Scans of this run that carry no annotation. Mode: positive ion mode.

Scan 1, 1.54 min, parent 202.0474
173.118: 7
202.048: 100

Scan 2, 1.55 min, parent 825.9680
227.908: 10
245.897: 12
250.870: 14
266.885: 13
270.904: 15
319.899: 11
334.902: 13
344.781: 10
360.890: 11
470.933: 11
519.747: 12
581.951: 12
644.009: 10
647.562: 10
693.962: 14
694.893: 11
695.905: 10
825.969: 100

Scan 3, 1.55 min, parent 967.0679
162.054: 15
253.199: 12
320.902: 13
321.879: 10
431.931: 14
453.916: 12
467.758: 12
565.929: 11
565.993: 13
646.959: 14
688.085: 10
789.951: 12
789.998: 29
886.700: 10
921.888: 13
921.947: 32
922.022: 100
923.013: 26

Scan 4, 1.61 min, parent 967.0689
245.942: 11
320.880: 11
339.932: 11
341.933: 11
344.910: 9
348.899: 9
433.942: 8
451.948: 10
453.945: 12
483.964: 11
511.085: 9
565.956: 10
644.009: 8
656.988: 10
789.954: 11
919.874: 11
922.007: 100
923.007: 48

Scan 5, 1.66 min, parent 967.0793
317.945: 13
434.950: 10
447.970: 11
454.935: 9
490.134: 8
565.966: 14
644.009: 8
677.971: 16
705.979: 10
783.584: 8
789.982: 23
807.969: 11
921.786: 11
921.923: 19
922.004: 100
922.945: 12
923.020: 21
924.031: 13

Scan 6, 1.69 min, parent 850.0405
228.900: 18
319.931: 12
340.049: 11
443.126: 11
471.976: 13
543.956: 11
564.958: 16
572.151: 13
588.715: 23
643.979: 12
656.945: 19
675.991: 40
765.947: 11
807.677: 19
807.911: 11
807.998: 100
808.766: 14
808.996: 12

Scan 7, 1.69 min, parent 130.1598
120.985: 5
130.159: 100

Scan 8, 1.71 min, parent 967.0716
370.968: 6
454.947: 5
566.956: 5
645.022: 5
677.976: 10
679.006: 7
679.949: 5
729.936: 5
789.996: 14
790.045: 11
790.995: 4
921.777: 7
921.854: 8
921.900: 8
922.011: 100
922.962: 13
923.026: 14
923.991: 10

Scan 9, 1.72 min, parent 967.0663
235.169: 14
250.915: 7
269.922: 10
321.925: 12
324.813: 17
341.933: 18
433.954: 11
454.913: 9
541.993: 11
677.953: 9
715.962: 11
769.966: 9
789.994: 19
921.944: 26
922.015: 100
922.917: 12
923.016: 18
924.015: 8

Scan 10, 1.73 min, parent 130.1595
113.051: 5
130.159: 100

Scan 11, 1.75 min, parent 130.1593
88.904: 12
130.159: 100

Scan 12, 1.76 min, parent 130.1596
113.060: 5
130.160: 100

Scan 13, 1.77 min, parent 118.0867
117.937: 8
118.044: 20
118.056: 19
118.089: 100
118.129: 12

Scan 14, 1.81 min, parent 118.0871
117.146: 11
117.653: 5
118.086: 100
118.121: 11

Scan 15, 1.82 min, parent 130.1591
82.941: 3
130.159: 100

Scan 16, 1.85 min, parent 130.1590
129.873: 11
130.004: 6
130.086: 36
130.109: 9
130.135: 18
130.159: 100

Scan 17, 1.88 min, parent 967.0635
268.930: 10
340.930: 14
431.945: 15
460.722: 12
543.976: 12
565.963: 11
566.965: 13
644.021: 13
677.919: 11
740.654: 19
742.876: 10
755.744: 11
790.006: 17
840.636: 15
922.010: 100
923.010: 40
924.031: 22
924.083: 12

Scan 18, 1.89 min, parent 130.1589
120.017: 5
128.147: 6
130.161: 100

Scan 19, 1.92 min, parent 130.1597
113.064: 16
130.160: 100

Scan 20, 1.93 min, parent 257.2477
89.063: 35
101.039: 34
102.032: 73
103.076: 100
117.094: 44
119.090: 49
131.077: 43
136.075: 60
144.104: 35
159.145: 33
169.911: 47
188.178: 26
191.183: 85
195.145: 39
221.221: 43
227.964: 35
239.235: 43

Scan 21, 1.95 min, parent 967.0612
227.924: 13
229.916: 23
284.926: 12
319.916: 19
320.915: 19
419.982: 12
433.957: 14
472.890: 12
643.943: 12
655.953: 12
677.905: 13
790.985: 20
921.856: 11
922.003: 100
922.955: 12
923.017: 18
924.019: 18
928.523: 15

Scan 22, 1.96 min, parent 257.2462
117.091: 11
163.068: 14
187.147: 11
219.214: 12
233.040: 12
237.228: 10
239.162: 13
241.187: 16
250.928: 6
257.242: 100

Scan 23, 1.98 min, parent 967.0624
267.168: 7
319.928: 8
321.925: 9
327.973: 9
389.210: 7
434.939: 10
469.747: 8
566.942: 9
644.029: 9
652.633: 8
678.964: 7
789.896: 8
790.008: 8
790.954: 8
921.781: 9
922.011: 100
923.017: 9
926.949: 10

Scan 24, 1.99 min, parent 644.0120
238.760: 2
412.810: 7
432.653: 7
488.838: 4
495.716: 5
644.019: 100

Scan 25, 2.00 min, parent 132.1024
86.096: 39
87.102: 12
90.905: 11
132.105: 100

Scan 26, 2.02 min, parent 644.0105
247.068: 9
312.830: 8
318.794: 7
331.214: 9
391.906: 10
498.814: 9
536.792: 14
546.815: 7
551.422: 10
552.042: 12
552.684: 14
562.775: 7
569.427: 6
588.973: 8
622.032: 8
644.017: 100

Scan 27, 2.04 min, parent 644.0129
238.868: 7
418.117: 10
476.912: 7
481.080: 6
495.174: 9
518.946: 7
563.836: 10
602.037: 9
644.013: 100

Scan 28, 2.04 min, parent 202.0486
97.092: 33
120.970: 10
202.047: 100

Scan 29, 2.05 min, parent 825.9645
240.101: 12
245.893: 25
261.889: 12
263.892: 11
299.929: 18
340.940: 17
355.905: 13
357.102: 13
400.850: 10
447.929: 17
469.898: 16
472.956: 10
581.921: 10
582.237: 10
693.941: 17
783.894: 14
823.046: 12
825.966: 100

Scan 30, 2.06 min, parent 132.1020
86.097: 29
132.101: 100

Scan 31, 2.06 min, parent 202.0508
165.090: 7
165.163: 8
182.963: 7
196.008: 6
202.047: 100

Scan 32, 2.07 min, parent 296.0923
97.092: 12
111.105: 59
168.092: 61
172.104: 52
173.057: 36
180.089: 38
236.065: 69
237.070: 59
239.242: 46
240.048: 56
255.271: 44
256.960: 70
257.221: 49
257.251: 100
279.269: 48

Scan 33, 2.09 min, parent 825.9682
170.853: 7
230.004: 7
257.289: 7
263.908: 7
265.894: 9
339.944: 8
355.917: 7
357.906: 7
541.007: 7
562.895: 7
579.931: 7
622.048: 7
629.897: 9
677.997: 12
693.948: 23
695.921: 12
712.005: 7
825.968: 100

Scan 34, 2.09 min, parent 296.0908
179.089: 4
179.147: 5
209.085: 4
236.071: 10
237.070: 4
237.758: 3
240.066: 4
257.190: 4
257.250: 7
268.018: 4
268.054: 8
269.065: 5
272.093: 3
273.018: 1
290.885: 3
291.875: 3
296.091: 100

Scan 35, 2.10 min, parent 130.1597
86.103: 6
102.070: 6
126.970: 6
130.161: 100

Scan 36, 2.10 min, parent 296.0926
168.082: 4
228.105: 4
236.069: 18
237.075: 8
238.050: 4
239.230: 8
249.083: 3
251.169: 4
252.069: 5
257.247: 15
261.230: 4
267.185: 5
268.062: 12
271.099: 4
272.094: 3
275.261: 8
277.197: 3
296.092: 100

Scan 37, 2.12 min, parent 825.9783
208.963: 94
216.944: 44
242.879: 55
250.914: 45
263.913: 66
264.885: 70
335.902: 44
336.880: 45
357.904: 100
389.921: 60
449.934: 43
461.797: 43
469.919: 55
518.951: 60
579.930: 55
622.004: 39
623.771: 43
645.004: 52

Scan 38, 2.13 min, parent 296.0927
103.078: 6
135.087: 4
156.115: 8
159.107: 9
195.119: 6
236.075: 18
237.085: 6
239.085: 6
239.240: 12
240.061: 3
250.939: 5
261.218: 6
268.061: 4
276.261: 4
277.185: 10
296.093: 100

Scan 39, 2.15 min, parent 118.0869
117.313: 8
118.087: 100
118.121: 30

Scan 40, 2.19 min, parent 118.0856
117.076: 4
118.042: 5
118.067: 20
118.086: 100
118.122: 10

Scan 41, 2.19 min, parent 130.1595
86.093: 7
130.159: 100

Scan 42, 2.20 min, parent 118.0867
113.928: 14
118.084: 100

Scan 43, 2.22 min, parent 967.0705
229.926: 18
247.937: 17
250.910: 19
319.935: 12
339.928: 16
347.700: 12
404.849: 14
411.899: 18
453.954: 37
542.706: 17
586.502: 18
637.980: 12
746.847: 14
790.030: 20
921.920: 12
922.000: 100
923.018: 40
923.948: 18

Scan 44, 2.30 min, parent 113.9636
90.950: 40
113.964: 100

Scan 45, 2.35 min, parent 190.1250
96.075: 13
117.093: 9
145.028: 9
145.927: 12
167.978: 17
172.130: 11
173.092: 10
173.124: 10
190.126: 100

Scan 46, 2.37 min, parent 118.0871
101.012: 12
101.052: 9
118.087: 100

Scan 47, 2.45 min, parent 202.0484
115.979: 16
156.978: 14
158.121: 15
178.976: 11
184.971: 14
198.058: 12
202.049: 100

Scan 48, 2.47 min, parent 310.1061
112.119: 22
120.059: 29
156.012: 23
183.030: 16
210.045: 24
223.152: 38
238.078: 89
238.931: 8
239.087: 25
242.111: 42
271.035: 23
273.037: 19
282.049: 7
282.077: 100

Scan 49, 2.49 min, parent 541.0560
156.011: 20
157.019: 3
271.032: 100
272.035: 13
273.028: 7

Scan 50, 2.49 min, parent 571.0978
160.968: 4
253.997: 5
292.951: 3
292.974: 5
293.010: 15
294.014: 4
294.988: 4
300.690: 4
301.071: 100
302.074: 21
303.064: 9
304.043: 2
319.063: 4
429.181: 3
490.012: 4

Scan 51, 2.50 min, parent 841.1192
167.071: 4
226.032: 3
293.020: 11
293.214: 3
294.014: 4
301.072: 100
302.077: 7
303.060: 4
320.085: 3
346.992: 3
566.094: 3
571.103: 12
572.074: 6
572.964: 3
618.973: 4
620.002: 3
622.026: 3
655.933: 3

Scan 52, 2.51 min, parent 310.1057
99.116: 3
152.102: 3
170.038: 4
182.054: 7
195.060: 4
210.026: 3
210.060: 7
210.095: 6
211.095: 3
236.079: 7
238.086: 26
239.089: 4
275.073: 5
282.079: 49
283.073: 9
287.820: 3
293.202: 3
310.108: 100

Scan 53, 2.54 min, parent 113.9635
113.111: 43
113.944: 27
113.966: 90
114.077: 27
114.093: 100
114.120: 54

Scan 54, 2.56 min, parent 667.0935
229.923: 9
246.930: 5
250.001: 6
269.929: 9
270.982: 6
291.935: 9
325.073: 6
331.948: 15
332.937: 5
393.970: 7
413.918: 6
455.990: 9
475.999: 11
513.190: 8
540.002: 9
567.201: 7
622.030: 100
623.030: 13

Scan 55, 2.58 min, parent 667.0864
247.926: 5
272.952: 8
287.956: 6
290.942: 7
311.058: 5
331.949: 6
343.003: 6
373.953: 9
410.840: 6
413.963: 10
476.012: 9
540.003: 6
558.021: 8
621.941: 8
621.984: 22
622.035: 100
623.041: 18
624.032: 8

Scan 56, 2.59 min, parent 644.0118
235.974: 8
293.996: 11
342.136: 6
438.056: 3
474.722: 6
523.975: 7
529.053: 12
537.820: 7
587.880: 5
598.024: 11
644.013: 100

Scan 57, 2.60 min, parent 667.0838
212.979: 9
244.926: 6
249.945: 10
267.936: 6
268.928: 7
289.947: 6
351.961: 7
394.999: 6
413.970: 11
477.006: 6
477.989: 9
540.005: 6
581.970: 6
621.965: 16
622.023: 100
623.033: 30
624.039: 7
624.068: 10

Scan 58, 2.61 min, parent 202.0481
103.073: 12
137.087: 7
146.967: 8
146.985: 4
162.052: 8
163.022: 7
167.985: 6
174.047: 6
176.958: 5
177.986: 10
179.015: 3
202.048: 100

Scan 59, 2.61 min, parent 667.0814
188.005: 7
229.925: 9
252.935: 5
287.936: 7
291.950: 6
309.902: 5
311.957: 5
324.981: 7
329.930: 6
352.951: 7
353.957: 8
393.969: 7
477.991: 9
479.971: 6
539.997: 17
621.893: 12
622.031: 100
623.026: 8

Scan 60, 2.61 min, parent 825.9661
204.076: 61
225.915: 37
245.895: 100
285.844: 44
321.926: 55
355.892: 50
426.025: 63
437.973: 56
448.030: 48
448.969: 36
469.928: 43
547.821: 49
581.930: 44
591.934: 40
622.004: 45
695.917: 38
783.875: 77
822.039: 33

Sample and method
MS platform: maXis
Run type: pooled QC
Title: Staphylococcus healthy skin isolates
Accession: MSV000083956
